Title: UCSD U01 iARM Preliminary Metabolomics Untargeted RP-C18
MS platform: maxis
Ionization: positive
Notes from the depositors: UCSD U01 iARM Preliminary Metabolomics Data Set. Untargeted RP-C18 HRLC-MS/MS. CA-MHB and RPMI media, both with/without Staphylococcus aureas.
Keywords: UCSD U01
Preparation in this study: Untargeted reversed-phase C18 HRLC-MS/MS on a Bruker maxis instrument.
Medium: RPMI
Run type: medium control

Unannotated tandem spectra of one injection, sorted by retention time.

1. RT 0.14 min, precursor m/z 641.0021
602.0231 1.000; 602.0865 0.790
311.9483 0.564; 269.9301 0.549
387.9285 0.542; 540.0291 0.489
445.8760 0.481; 420.4178 0.451
602.1960 0.436; 220.9758 0.414
631.5018 0.414; 562.0042 0.398
384.7090 0.391; 483.9478 0.391
518.7685 0.391; 601.6595 0.391
310.8363 0.384; 352.8439 0.384
249.0145 0.376; 370.8335 0.376
188.0126 0.368; 437.9819 0.361

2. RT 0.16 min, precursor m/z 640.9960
602.0232 1.000; 582.0078 0.517
457.8898 0.422; 594.6680 0.395
333.9405 0.372; 388.7668 0.367
493.1883 0.350; 308.9919 0.333
424.8683 0.333; 281.9861 0.328
268.9543 0.322; 449.0887 0.322
313.8119 0.311; 379.2115 0.311
458.8900 0.306; 518.0018 0.306
382.9563 0.300; 450.8261 0.300
450.8894 0.300; 497.7504 0.300
286.9213 0.294; 448.9919 0.294

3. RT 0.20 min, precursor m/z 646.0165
644.0093 1.000; 646.0186 0.123
566.8602 0.091; 316.3633 0.089
230.8474 0.083; 444.7729 0.083
551.8390 0.083; 313.9635 0.079
583.8878 0.079; 583.0234 0.078
192.8297 0.076; 483.6813 0.076
490.6709 0.076; 495.7568 0.076
534.3188 0.073; 139.0455 0.072
520.8491 0.072; 499.9885 0.070
137.1556 0.067; 238.9853 0.066
385.8017 0.066; 370.9995 0.064

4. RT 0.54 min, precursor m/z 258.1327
197.1280 1.000; 169.1315 0.837
98.0618 0.663; 130.0513 0.481
154.1203 0.380; 256.1707 0.229
170.1345 0.226; 110.0712 0.207
198.1293 0.207; 152.1074 0.202
110.0354 0.200; 98.9752 0.186
99.0921 0.185; 244.1525 0.169
158.0927 0.164; 123.0569 0.150
128.1122 0.137; 141.0638 0.129
165.1086 0.128; 130.1262 0.123
142.1212 0.120; 82.0780 0.118

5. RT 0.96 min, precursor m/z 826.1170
622.0281 1.000; 188.0708 0.398
205.0970 0.167; 623.0314 0.149
189.0738 0.059; 203.0520 0.043
146.0585 0.033; 644.0151 0.032
159.0923 0.030

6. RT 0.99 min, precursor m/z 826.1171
622.0286 1.000; 188.0703 0.445
205.0964 0.187; 623.0305 0.162
189.0739 0.073; 146.0610 0.048
540.0020 0.030

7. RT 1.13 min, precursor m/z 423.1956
128.1072 1.000; 230.1368 0.211
303.1510 0.211; 129.1091 0.186
212.1263 0.180; 190.0765 0.147
264.1326 0.145; 339.1513 0.145
164.1073 0.142; 148.0600 0.132
180.0788 0.126; 215.1459 0.117
392.1843 0.116; 192.0684 0.108
111.0491 0.100; 198.0877 0.100
200.1127 0.100; 130.1126 0.099
243.1425 0.099; 86.1119 0.095
149.1182 0.095; 245.0869 0.091

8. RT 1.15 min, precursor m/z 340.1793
110.0715 1.000; 130.0635 0.615
249.0944 0.508; 155.0911 0.473
284.1385 0.359; 266.1214 0.305
305.1384 0.293; 186.0863 0.289
211.1469 0.279; 180.0799 0.238
306.1487 0.238; 120.0827 0.229
195.1442 0.223; 323.1493 0.223
238.1258 0.199; 153.0615 0.195
152.1361 0.193; 248.1158 0.187
132.0792 0.184; 288.1082 0.176
295.1929 0.176; 183.1194 0.172

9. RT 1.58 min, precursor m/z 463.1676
203.0527 1.000; 283.1011 0.427
261.1141 0.246; 338.1650 0.234
162.0930 0.232; 204.0580 0.227
161.1140 0.198; 167.1639 0.198
240.1514 0.198; 121.0365 0.193
306.1367 0.191; 319.0668 0.188
166.0872 0.184; 104.9900 0.181
137.0927 0.181; 124.0891 0.176
169.1060 0.172; 224.8968 0.169
110.0724 0.167; 147.0427 0.167
317.0814 0.167; 318.0910 0.162

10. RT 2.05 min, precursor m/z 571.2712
187.1082 1.000; 268.0927 0.385
286.1042 0.349; 188.1143 0.209
269.0905 0.203; 215.1375 0.189
227.1084 0.175; 244.1293 0.153
451.2128 0.144; 454.0268 0.128
338.0872 0.125; 385.1222 0.125
200.0735 0.121; 288.1685 0.119
313.1218 0.117; 225.0965 0.114
186.0904 0.111; 471.1499 0.108
205.1042 0.107; 287.1301 0.107
187.1386 0.104; 229.1529 0.104

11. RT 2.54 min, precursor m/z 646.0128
644.0101 1.000; 301.0623 0.119
480.4816 0.116; 197.1264 0.108
190.0159 0.099; 218.0864 0.098
417.2119 0.098; 200.0455 0.096
314.1712 0.094; 497.2404 0.094
383.4311 0.093; 462.0381 0.093
479.0143 0.091; 561.4911 0.091
596.1038 0.091; 646.0164 0.091
290.1326 0.090; 171.1075 0.087
247.1359 0.087; 135.0081 0.085
235.0434 0.085; 296.9545 0.085

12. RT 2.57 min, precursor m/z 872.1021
644.0082 1.000; 251.0833 0.314
645.0022 0.219; 349.0938 0.050
175.0320 0.049; 317.2691 0.048
450.2228 0.047; 643.8206 0.047
629.2459 0.045; 618.8323 0.043
320.1259 0.043; 509.5685 0.043
578.3814 0.043; 758.8549 0.043
250.0792 0.041; 442.0561 0.041
431.4457 0.040; 632.0016 0.040
643.5634 0.040; 366.9860 0.039
399.2115 0.039; 522.1927 0.038

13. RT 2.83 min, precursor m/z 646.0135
644.0120 1.000; 369.0528 0.107
162.0514 0.100; 292.0998 0.097
127.0874 0.096; 422.8996 0.093
180.0682 0.092; 343.1577 0.089
363.1420 0.086; 441.4083 0.086
500.1837 0.086; 528.2136 0.086
544.6148 0.086; 606.1636 0.086
181.0913 0.085; 431.0616 0.085
341.1757 0.083; 258.9524 0.082
268.1334 0.082; 472.2812 0.082
411.1636 0.079; 176.0654 0.078

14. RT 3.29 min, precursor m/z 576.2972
314.1695 1.000; 217.1209 0.912
229.1514 0.582; 110.0736 0.580
428.2124 0.527; 315.1515 0.513
235.1169 0.485; 226.1185 0.463
266.1244 0.423; 331.1575 0.362
234.1075 0.316; 405.7189 0.312
249.0980 0.310; 500.2344 0.296
245.1290 0.286; 195.1104 0.282
472.2419 0.272; 217.0827 0.264
363.1773 0.253; 260.1343 0.241
332.1282 0.229; 196.1079 0.227

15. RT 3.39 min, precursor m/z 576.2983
314.1687 1.000; 217.1204 0.875
428.2115 0.588; 235.1172 0.537
266.1247 0.460; 331.1602 0.340
155.0917 0.326; 120.0809 0.285
226.1186 0.233; 110.0728 0.226
573.3131 0.208; 245.1261 0.206
167.1185 0.198; 323.1774 0.184
229.1526 0.183; 315.1673 0.179
363.1772 0.162; 249.0984 0.146
259.1354 0.138; 237.1232 0.135
430.2207 0.135; 429.2160 0.125

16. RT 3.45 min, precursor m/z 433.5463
110.0720 1.000; 217.1177 0.474
310.1382 0.398; 388.1634 0.395
235.1181 0.361; 266.1209 0.350
285.0995 0.323; 155.0921 0.321
413.1634 0.300; 333.1612 0.244
101.0736 0.243; 363.1734 0.233
221.1073 0.224; 86.0972 0.211
111.0790 0.206; 292.1390 0.203
304.1061 0.200; 332.6508 0.192
193.1050 0.188; 148.0876 0.184
204.0756 0.181; 209.0867 0.177

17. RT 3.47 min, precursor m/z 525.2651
244.1282 1.000; 147.0763 0.441
523.2024 0.219; 227.1076 0.128
130.0516 0.119; 217.1157 0.117
211.1441 0.107; 110.0719 0.088
245.1278 0.082; 394.1591 0.081
379.1950 0.075; 376.1461 0.064
235.1227 0.059; 246.1335 0.059
183.1505 0.055; 348.1518 0.052
314.1746 0.050; 170.0416 0.050
390.1755 0.048; 410.1342 0.048
219.1098 0.043; 84.0474 0.042

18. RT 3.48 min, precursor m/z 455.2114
181.0976 1.000; 183.1104 0.598
209.0904 0.407; 229.1171 0.404
183.1468 0.385; 147.0774 0.296
244.1296 0.294; 102.0555 0.249
266.1265 0.217; 211.1432 0.195
363.1776 0.182; 112.1144 0.166
292.1351 0.149; 227.1040 0.138
338.1333 0.138; 217.1185 0.135
197.1656 0.128; 148.0739 0.127
182.0997 0.122; 214.0250 0.122
184.1489 0.121; 226.1131 0.118

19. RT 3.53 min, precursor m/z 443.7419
235.1177 1.000; 217.1167 0.892
230.1108 0.417; 207.1221 0.392
189.0861 0.379; 363.1776 0.352
213.0878 0.341; 211.1427 0.320
169.1318 0.312; 391.1700 0.294
110.0714 0.290; 322.1740 0.271
201.1225 0.269; 236.1155 0.233
266.1277 0.233; 197.1260 0.227
166.0617 0.220; 392.1729 0.216
208.1058 0.214; 215.1380 0.210
245.1228 0.208; 311.2117 0.201

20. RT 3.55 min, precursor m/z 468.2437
229.1532 1.000; 129.0676 0.429
84.0475 0.201; 183.1457 0.176
230.1566 0.170; 229.1811 0.157
195.0770 0.151; 209.0866 0.142
212.1039 0.125; 260.1729 0.125
101.0737 0.114; 211.1437 0.114
177.0058 0.112; 129.1176 0.110
405.1198 0.106; 125.0386 0.105
425.1925 0.105; 97.0886 0.099
196.1341 0.097; 298.1275 0.097
247.1455 0.096; 305.1638 0.096

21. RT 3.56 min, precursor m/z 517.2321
197.0921 1.000; 229.1535 0.765
182.0451 0.565; 289.0833 0.529
179.0782 0.273; 246.0430 0.250
164.0347 0.240; 435.2210 0.213
226.1209 0.179; 251.1115 0.171
152.0824 0.153; 156.0765 0.149
392.1807 0.147; 227.1219 0.141
90.0577 0.137; 276.1351 0.137
70.0687 0.132; 515.3010 0.131
197.1257 0.128; 144.9747 0.124
450.9405 0.116; 268.2574 0.115

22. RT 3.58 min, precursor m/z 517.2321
229.1541 1.000; 182.0453 0.882
197.0926 0.715; 410.1890 0.527
289.0839 0.423; 246.0429 0.209
164.0351 0.164; 198.0945 0.161
155.0843 0.135; 169.1328 0.135
453.2364 0.135; 181.0977 0.133
154.0499 0.132; 312.2084 0.132
183.1483 0.131; 171.1122 0.130
256.1611 0.130; 197.1279 0.123
173.1256 0.122; 226.0893 0.122
101.0246 0.118; 215.1352 0.118

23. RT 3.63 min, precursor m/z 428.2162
110.0717 1.000; 269.1049 0.821
397.1631 0.408; 217.1174 0.397
266.1229 0.371; 183.1490 0.325
155.0930 0.296; 166.0618 0.295
302.1430 0.287; 324.6533 0.232
363.1732 0.230; 241.1100 0.197
235.1187 0.185; 207.1240 0.183
252.0800 0.180; 196.0890 0.173
104.0536 0.153; 391.1733 0.144
84.0485 0.136; 199.1057 0.121
380.6715 0.121; 380.1688 0.121

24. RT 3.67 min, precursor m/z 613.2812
227.1020 1.000; 344.1810 0.688
199.1082 0.673; 185.0924 0.343
217.1180 0.295; 228.1052 0.294
314.1696 0.277; 326.1670 0.264
314.1323 0.244; 229.1184 0.238
345.1813 0.232; 181.0992 0.219
247.1226 0.205; 272.1466 0.183
349.1536 0.175; 497.1876 0.173
331.1597 0.161; 353.1840 0.161
367.1572 0.155; 363.1771 0.154
183.0783 0.153; 431.2152 0.149

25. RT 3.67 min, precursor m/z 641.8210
314.1688 1.000; 217.1171 0.842
363.1733 0.359; 602.0207 0.260
235.1177 0.258; 429.2000 0.254
244.1266 0.228; 397.1628 0.222
166.0598 0.219; 266.1295 0.219
218.1237 0.197; 101.0717 0.165
174.0927 0.165; 98.0595 0.161
230.1123 0.161; 315.1754 0.158
445.2300 0.156; 380.1721 0.148
373.1967 0.146; 366.6721 0.141
573.3097 0.139; 241.1059 0.135

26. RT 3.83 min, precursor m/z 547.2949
215.1380 1.000; 279.1318 0.535
230.1361 0.442; 350.1690 0.430
261.1208 0.382; 493.2628 0.370
221.1267 0.332; 233.0910 0.325
463.2544 0.301; 475.2525 0.240
269.1495 0.235; 315.1540 0.233
194.1167 0.224; 251.1331 0.191
297.1404 0.190; 233.1301 0.174
380.1802 0.171; 263.1115 0.170
205.0957 0.168; 181.0948 0.160
183.1458 0.154; 464.2573 0.149

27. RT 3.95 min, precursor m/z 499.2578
217.1175 1.000; 474.2075 0.738
346.1488 0.547; 314.1698 0.426
363.1754 0.413; 110.0719 0.334
191.0805 0.266; 446.2145 0.249
181.0961 0.196; 475.2108 0.189
266.1246 0.162; 209.0903 0.140
155.0935 0.120; 318.1560 0.095
347.1552 0.093; 218.1227 0.091
328.6746 0.087; 315.1709 0.085
364.1752 0.074; 183.1478 0.074
208.1065 0.074; 211.1473 0.069

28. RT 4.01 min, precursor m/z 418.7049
127.0869 1.000; 155.0807 0.949
120.0808 0.426; 244.1275 0.294
213.1217 0.199; 116.0699 0.146
185.1300 0.143; 233.1241 0.143
217.1337 0.141; 110.0728 0.141
263.1378 0.126; 152.0692 0.121
156.0827 0.111; 143.1193 0.109
115.0841 0.096; 160.1204 0.096
185.1068 0.094; 189.0755 0.093
261.1238 0.091; 309.1864 0.091
162.0997 0.088; 212.1182 0.088

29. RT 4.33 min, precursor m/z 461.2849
263.1372 1.000; 360.1903 0.604
169.1329 0.450; 361.1920 0.253
264.1412 0.249; 348.1869 0.245
229.1514 0.146; 217.1308 0.117
197.1272 0.114; 251.1347 0.108
98.0598 0.107; 126.0532 0.090
170.1345 0.078; 195.1113 0.068
110.0715 0.066; 233.1309 0.065
198.1305 0.063; 223.1529 0.063
188.1178 0.059; 362.1965 0.059
226.1193 0.057; 174.1327 0.057

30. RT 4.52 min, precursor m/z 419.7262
155.0817 1.000; 230.1131 0.669
217.1332 0.638; 183.1488 0.539
337.2227 0.355; 245.1286 0.345
213.0867 0.297; 252.1334 0.269
399.1994 0.221; 127.0871 0.214
120.0810 0.190; 240.1702 0.178
218.1346 0.156; 133.0612 0.120
302.1483 0.113; 365.2167 0.113
156.0846 0.102; 138.1275 0.102
184.1509 0.082; 211.1423 0.075
284.1379 0.072; 231.1155 0.070

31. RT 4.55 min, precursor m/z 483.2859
215.1385 1.000; 183.1497 0.330
211.1434 0.268; 308.1955 0.224
294.1806 0.135; 195.1120 0.133
391.2309 0.132; 409.2434 0.116
216.1426 0.104; 312.1907 0.104
230.1131 0.090; 86.0976 0.085
426.2680 0.068; 98.0618 0.067
421.2805 0.059; 169.1348 0.058
126.0565 0.057; 167.1184 0.056
316.1818 0.056; 167.0819 0.048
155.0821 0.047; 127.0864 0.043

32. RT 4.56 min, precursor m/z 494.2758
183.1479 1.000; 215.1388 1.000
104.0543 0.880; 217.1321 0.846
245.1283 0.784; 211.1434 0.764
437.7339 0.722; 116.0709 0.696
229.1543 0.694; 120.0804 0.648
376.1671 0.623; 201.1053 0.443
86.0986 0.423; 155.0815 0.407
377.1706 0.405; 263.1381 0.395
229.0989 0.394; 181.0971 0.369
438.2385 0.368; 218.1346 0.348
389.2044 0.328; 136.0777 0.320

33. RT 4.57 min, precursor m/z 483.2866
215.1385 1.000; 183.1490 0.344
211.1438 0.260; 308.1949 0.193
216.1410 0.125; 391.2321 0.120
195.1124 0.097; 169.1336 0.091
312.1908 0.084; 167.1178 0.084
294.1798 0.079; 409.2430 0.075
155.0797 0.073; 313.1496 0.067
212.1463 0.062; 230.1129 0.060
126.0545 0.059; 86.0978 0.058
212.1032 0.055; 426.2672 0.050
167.0805 0.049; 329.2201 0.049

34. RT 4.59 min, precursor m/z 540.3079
215.1389 1.000; 200.1389 0.812
155.1179 0.236; 308.1953 0.190
141.1019 0.163; 183.1126 0.154
183.1481 0.153; 195.1128 0.147
228.1333 0.140; 409.2434 0.131
216.1409 0.130; 211.1435 0.108
391.2325 0.104; 537.3031 0.102
201.1412 0.084; 230.1131 0.081
167.1184 0.078; 312.1916 0.076
86.0986 0.074; 126.0556 0.070
426.2679 0.063; 126.0915 0.063

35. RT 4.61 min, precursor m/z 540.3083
215.1389 1.000; 200.1391 0.635
155.1185 0.173; 183.1483 0.157
308.1962 0.149; 183.1121 0.148
216.1416 0.117; 141.1024 0.112
211.1434 0.109; 195.1126 0.108
86.0979 0.107; 409.2444 0.104
537.3024 0.103; 228.1326 0.089
312.1898 0.086; 391.2338 0.085
126.0549 0.082; 201.1416 0.076
167.1177 0.072; 126.0913 0.067
426.2706 0.058; 230.1125 0.058

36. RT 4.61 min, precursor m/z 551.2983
229.1535 1.000; 326.2054 0.939
200.1397 0.627; 155.1181 0.212
183.1120 0.199; 437.7348 0.192
215.1389 0.169; 141.1022 0.107
86.0983 0.098; 327.2107 0.098
228.1340 0.098; 195.1120 0.094
126.0550 0.089; 222.1219 0.080
201.1416 0.075; 183.1481 0.075
438.2346 0.075; 230.1570 0.070
244.1273 0.070; 389.7088 0.066
167.1176 0.062; 138.0887 0.062

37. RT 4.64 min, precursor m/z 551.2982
326.2066 1.000; 229.1539 0.926
200.1394 0.532; 155.1179 0.151
437.7326 0.140; 327.2087 0.126
228.1329 0.106; 215.1374 0.100
86.0982 0.098; 201.1234 0.096
230.1560 0.089; 183.1119 0.087
141.1014 0.065; 195.1123 0.064
183.1510 0.064; 389.2076 0.057
325.1828 0.051; 222.1197 0.048
98.0607 0.044; 438.2338 0.041
167.1196 0.041; 96.0813 0.038

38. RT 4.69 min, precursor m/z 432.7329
243.1472 1.000; 146.0958 0.570
425.2173 0.531; 230.1152 0.309
271.1439 0.296; 155.0800 0.210
244.1531 0.194; 426.2201 0.190
337.2191 0.143; 213.0855 0.137
272.1449 0.137; 146.0643 0.118
96.0816 0.117; 120.0787 0.117
269.1568 0.105; 300.1633 0.105
397.2177 0.105; 183.1470 0.095
293.1353 0.093; 252.1347 0.092
167.0821 0.086; 427.2218 0.084

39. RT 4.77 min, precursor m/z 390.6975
120.0827 1.000; 227.1013 0.981
243.1299 0.727; 244.1280 0.694
116.0711 0.649; 225.1000 0.624
86.0989 0.568; 110.0709 0.564
338.1792 0.561; 320.1380 0.557
285.1206 0.546; 143.1190 0.539
136.0769 0.535; 229.1187 0.535
267.0947 0.528; 98.0941 0.524
217.1337 0.524; 382.1754 0.509
255.1162 0.505; 115.9627 0.476
146.0620 0.465; 251.1471 0.461

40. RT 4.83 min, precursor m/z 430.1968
380.6602 1.000; 157.1320 0.732
310.1601 0.446; 86.0972 0.441
185.1293 0.416; 215.1365 0.333
316.1423 0.324; 383.1937 0.302
332.1357 0.250; 173.1273 0.240
381.1619 0.228; 183.1486 0.227
423.1852 0.215; 342.1357 0.207
270.1320 0.200; 226.0997 0.194
195.0720 0.188; 288.1236 0.187
430.1910 0.184; 245.1858 0.182
381.6813 0.181; 243.1468 0.169

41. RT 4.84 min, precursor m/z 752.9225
215.1385 1.000; 340.1599 0.507
226.1180 0.304; 453.2436 0.269
638.3469 0.175; 653.3591 0.172
425.2488 0.124; 316.1866 0.110
635.3483 0.109; 654.3613 0.108
216.1416 0.105; 230.1127 0.103
341.1625 0.100; 173.1285 0.100
308.1961 0.089; 454.2460 0.087
537.3010 0.080; 409.2418 0.078
636.3435 0.077; 522.2643 0.076
540.2772 0.075; 198.1224 0.072

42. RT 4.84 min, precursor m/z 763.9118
215.1384 1.000; 340.1602 0.381
226.1194 0.362; 173.1282 0.315
453.2420 0.283; 664.3539 0.212
663.8566 0.170; 216.1419 0.157
341.1627 0.122; 198.1247 0.122
201.1215 0.118; 244.1283 0.112
229.1552 0.097; 198.0884 0.096
425.2488 0.093; 522.2653 0.093
115.0883 0.089; 316.1854 0.087
675.3385 0.086; 646.8251 0.082
199.1092 0.078; 440.2473 0.077

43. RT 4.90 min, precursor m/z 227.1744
184.0994 1.000; 107.0635 0.190
154.1550 0.161; 158.1003 0.140
124.0491 0.125; 106.0702 0.118
87.1017 0.116; 142.0454 0.116
110.0601 0.115; 212.1540 0.106
183.0934 0.102; 185.1028 0.102
143.0993 0.100; 92.0494 0.099
97.0749 0.099; 192.1621 0.097
139.0548 0.096; 197.1209 0.096
98.0980 0.094; 136.0774 0.094
125.0662 0.093; 151.1277 0.093

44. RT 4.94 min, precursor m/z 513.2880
245.1151 1.000; 342.1801 0.456
217.1334 0.395; 120.0812 0.387
171.1487 0.335; 455.2646 0.332
427.2690 0.224; 195.1123 0.219
472.2898 0.176; 358.2105 0.138
246.1208 0.126; 456.2676 0.126
343.1830 0.117; 126.0559 0.115
199.1433 0.110; 209.0910 0.107
167.1181 0.101; 181.0969 0.086
227.1020 0.079; 233.1636 0.074
486.2699 0.067; 428.2714 0.065

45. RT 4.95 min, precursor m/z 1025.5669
827.4293 1.000; 1025.5662 0.568
828.4313 0.436; 781.4595 0.390
583.3239 0.353; 782.4615 0.174
342.1803 0.145; 455.2639 0.141
584.3253 0.140; 829.4360 0.109
653.4018 0.091; 245.1140 0.083
373.1703 0.070; 355.1599 0.056
654.4055 0.053; 783.4650 0.051
472.2907 0.051; 682.3920 0.050
486.2668 0.049; 456.2689 0.046
199.1437 0.044; 753.4635 0.036

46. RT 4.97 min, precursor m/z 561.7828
136.0755 1.000; 217.1322 0.626
230.1132 0.548; 235.1429 0.496
263.1370 0.396; 245.1277 0.323
183.1493 0.254; 337.2203 0.239
264.1378 0.218; 218.1359 0.144
361.1920 0.140; 240.1688 0.140
244.1295 0.134; 359.1990 0.133
527.2960 0.130; 155.0827 0.118
528.3004 0.116; 171.1510 0.110
360.1937 0.110; 365.2162 0.110
502.2716 0.098; 120.0809 0.094

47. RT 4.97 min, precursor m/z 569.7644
473.2766 1.000; 229.1542 0.847
441.7132 0.737; 525.7618 0.611
525.2570 0.569; 226.1165 0.553
136.0748 0.518; 169.1330 0.461
217.1351 0.443; 441.2158 0.432
376.2206 0.410; 245.1281 0.378
340.1617 0.347; 126.0545 0.333
86.0972 0.329; 244.1281 0.324
442.2191 0.323; 183.1485 0.320
569.7581 0.305; 230.1130 0.297
263.1358 0.285; 197.1287 0.284

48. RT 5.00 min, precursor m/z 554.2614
554.2595 1.000; 483.2222 0.494
183.1488 0.420; 230.1124 0.334
136.0751 0.323; 437.2143 0.314
370.1392 0.307; 155.0814 0.177
217.1308 0.174; 337.2225 0.171
213.0861 0.167; 484.2245 0.157
229.1537 0.146; 245.1285 0.138
215.1377 0.137; 263.1374 0.137
257.0595 0.125; 244.1253 0.121
324.1360 0.120; 338.2238 0.116
197.1290 0.110; 439.2856 0.108

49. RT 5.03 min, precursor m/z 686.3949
197.1275 1.000; 312.1926 0.600
169.1328 0.502; 213.1221 0.455
255.1692 0.381; 244.1254 0.380
116.0707 0.378; 229.1534 0.361
311.1950 0.359; 352.2229 0.264
114.0928 0.206; 217.1304 0.197
339.1928 0.185; 110.0692 0.179
215.1385 0.173; 230.1105 0.166
451.2881 0.156; 183.1485 0.151
340.1962 0.148; 237.1605 0.145
283.1970 0.137; 185.1646 0.135

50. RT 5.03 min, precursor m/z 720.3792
360.1895 1.000; 263.1385 0.306
361.1931 0.261; 264.1398 0.087
443.2272 0.086; 217.1289 0.071
198.1146 0.069; 360.2509 0.067
195.1125 0.063; 365.2132 0.058
226.1169 0.058; 326.2039 0.056
234.1341 0.056; 373.1704 0.055
259.0908 0.055; 428.2071 0.055
213.1554 0.054; 245.1271 0.054
166.0840 0.048; 183.1482 0.048
115.0841 0.044; 241.1512 0.044

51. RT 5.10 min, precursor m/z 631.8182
230.1131 1.000; 337.2219 0.256
155.0811 0.235; 365.2178 0.206
213.0856 0.199; 277.1525 0.186
183.1492 0.174; 217.1333 0.165
399.2020 0.161; 213.1224 0.158
305.1482 0.157; 245.1273 0.153
252.1332 0.130; 361.1713 0.103
340.1613 0.088; 136.0753 0.086
231.1125 0.085; 211.1429 0.077
114.0917 0.074; 609.3355 0.062
234.1295 0.060; 366.2165 0.059

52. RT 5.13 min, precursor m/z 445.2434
136.0757 1.000; 229.1533 0.840
217.1330 0.562; 245.1278 0.278
155.0822 0.273; 383.2270 0.220
235.1436 0.216; 286.1746 0.197
230.1572 0.165; 127.0864 0.147
399.2000 0.141; 218.1345 0.138
183.1476 0.114; 137.0788 0.095
263.1385 0.082; 261.1215 0.076
400.2019 0.073; 384.2317 0.071
337.2186 0.068; 156.0835 0.067
236.1444 0.061; 120.0820 0.061

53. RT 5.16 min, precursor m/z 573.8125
474.7429 1.000; 171.1488 0.727
475.2443 0.601; 426.2160 0.464
217.1324 0.322; 199.1437 0.307
426.7183 0.273; 475.7455 0.235
344.1794 0.228; 245.1280 0.211
342.1796 0.208; 199.1075 0.169
455.2642 0.167; 120.0816 0.161
227.1017 0.161; 172.1509 0.122
425.2109 0.111; 126.0559 0.095
555.3270 0.095; 195.1122 0.092
427.2677 0.089; 98.0601 0.083

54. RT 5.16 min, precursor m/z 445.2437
136.0761 1.000; 229.1541 0.756
217.1330 0.523; 155.0813 0.348
235.1431 0.294; 245.1284 0.288
286.1754 0.209; 383.2270 0.166
127.0862 0.162; 399.2008 0.155
137.0784 0.127; 230.1581 0.105
120.0813 0.089; 218.1361 0.087
302.1474 0.084; 263.1379 0.079
119.0492 0.070; 384.2313 0.067
261.1185 0.063; 270.1461 0.062
156.0833 0.056; 183.1496 0.055

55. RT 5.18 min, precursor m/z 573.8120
171.1490 1.000; 474.7422 0.806
475.2451 0.434; 426.2147 0.391
199.1442 0.371; 344.1819 0.310
217.1333 0.255; 245.1276 0.252
120.0812 0.229; 227.1012 0.215
342.1803 0.206; 455.2624 0.163
426.7156 0.155; 126.0547 0.148
199.1070 0.146; 172.1516 0.138
508.2358 0.135; 195.1120 0.134
425.7064 0.123; 427.2679 0.122
118.0853 0.116; 215.1385 0.115

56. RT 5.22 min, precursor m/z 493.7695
136.0758 1.000; 245.1267 0.699
155.0818 0.663; 116.0719 0.629
337.2237 0.525; 235.1448 0.486
183.1510 0.480; 217.1328 0.478
213.1250 0.430; 240.1682 0.312
229.1539 0.300; 399.2002 0.295
252.1345 0.291; 233.1287 0.269
184.0758 0.253; 171.1481 0.240
263.1371 0.238; 365.2190 0.231
223.1793 0.219; 215.1363 0.214
338.2266 0.200; 255.2036 0.195

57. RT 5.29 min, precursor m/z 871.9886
443.2234 1.000; 270.1433 0.490
169.0983 0.482; 240.1327 0.455
275.1324 0.393; 444.2286 0.365
544.2725 0.354; 141.1024 0.348
187.0714 0.346; 355.1677 0.314
426.1956 0.290; 288.1548 0.270
204.0975 0.264; 215.1390 0.258
428.2112 0.254; 272.1560 0.251
186.0841 0.234; 309.1579 0.234
354.1736 0.229; 654.3776 0.218
258.1070 0.209; 315.1627 0.204

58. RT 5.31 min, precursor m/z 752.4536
311.1956 1.000; 424.2794 0.968
230.1131 0.492; 283.2001 0.416
523.3464 0.323; 425.2828 0.264
312.1992 0.174; 524.3507 0.126
329.1799 0.117; 154.1597 0.107
231.1168 0.062; 495.3538 0.057
284.2034 0.045; 752.4492 0.042
426.2846 0.040; 170.1184 0.040
496.3551 0.037; 313.2002 0.031

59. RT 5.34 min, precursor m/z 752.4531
311.1957 1.000; 424.2789 0.763
523.3462 0.411; 283.1996 0.331
230.1136 0.320; 425.2802 0.297
312.1987 0.198; 213.0845 0.132
154.1600 0.122; 524.3522 0.115
235.1328 0.096; 360.1926 0.083
296.1918 0.079; 183.1511 0.068
215.1368 0.068; 169.1342 0.062
86.1022 0.061; 495.3498 0.061
406.2655 0.060; 213.1225 0.059
212.1561 0.057; 396.2845 0.057

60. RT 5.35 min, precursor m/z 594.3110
245.1130 1.000; 342.1800 0.425
120.0808 0.324; 583.3215 0.303
455.2632 0.266; 246.1169 0.200
199.0750 0.151; 427.2695 0.151
456.2636 0.120; 343.1822 0.119
217.1333 0.104; 181.0949 0.101
195.1121 0.101; 114.0903 0.083
472.2916 0.081; 584.3243 0.081
148.0586 0.079; 241.1531 0.072
213.1577 0.066; 126.0546 0.060
209.0912 0.060; 244.1285 0.059

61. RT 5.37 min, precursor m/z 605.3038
213.1584 1.000; 425.2059 0.979
114.0909 0.772; 216.1214 0.562
425.7108 0.557; 198.1112 0.500
234.1333 0.425; 241.1555 0.385
376.6837 0.354; 150.0895 0.337
245.1182 0.332; 249.1599 0.322
171.1499 0.312; 377.1782 0.293
136.0733 0.281; 344.1789 0.273
217.1357 0.243; 214.1626 0.226
235.1427 0.223; 120.0803 0.222
277.1529 0.217; 342.1830 0.200

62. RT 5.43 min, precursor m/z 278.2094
164.1420 1.000; 278.2066 0.660
150.1286 0.396; 201.0461 0.287
162.1280 0.216; 121.0893 0.172
167.1548 0.150; 276.1987 0.138
167.0355 0.132; 165.1448 0.122
231.0075 0.117; 147.1271 0.113
261.0617 0.106; 181.0834 0.104
188.1079 0.104; 185.9766 0.103
131.0714 0.101; 194.7973 0.101
205.1439 0.100; 130.0685 0.097
137.1090 0.097; 175.0777 0.097

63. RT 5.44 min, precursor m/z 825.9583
344.1803 1.000; 583.3214 0.505
382.2321 0.455; 230.1120 0.441
227.1015 0.360; 244.1272 0.353
199.1064 0.337; 245.1274 0.333
269.1512 0.323; 296.1959 0.307
197.1274 0.275; 455.2656 0.252
331.1685 0.205; 215.1356 0.198
708.3986 0.193; 345.1832 0.177
584.3283 0.174; 454.2237 0.171
725.4271 0.167; 343.1972 0.159
427.2733 0.157; 346.1621 0.152
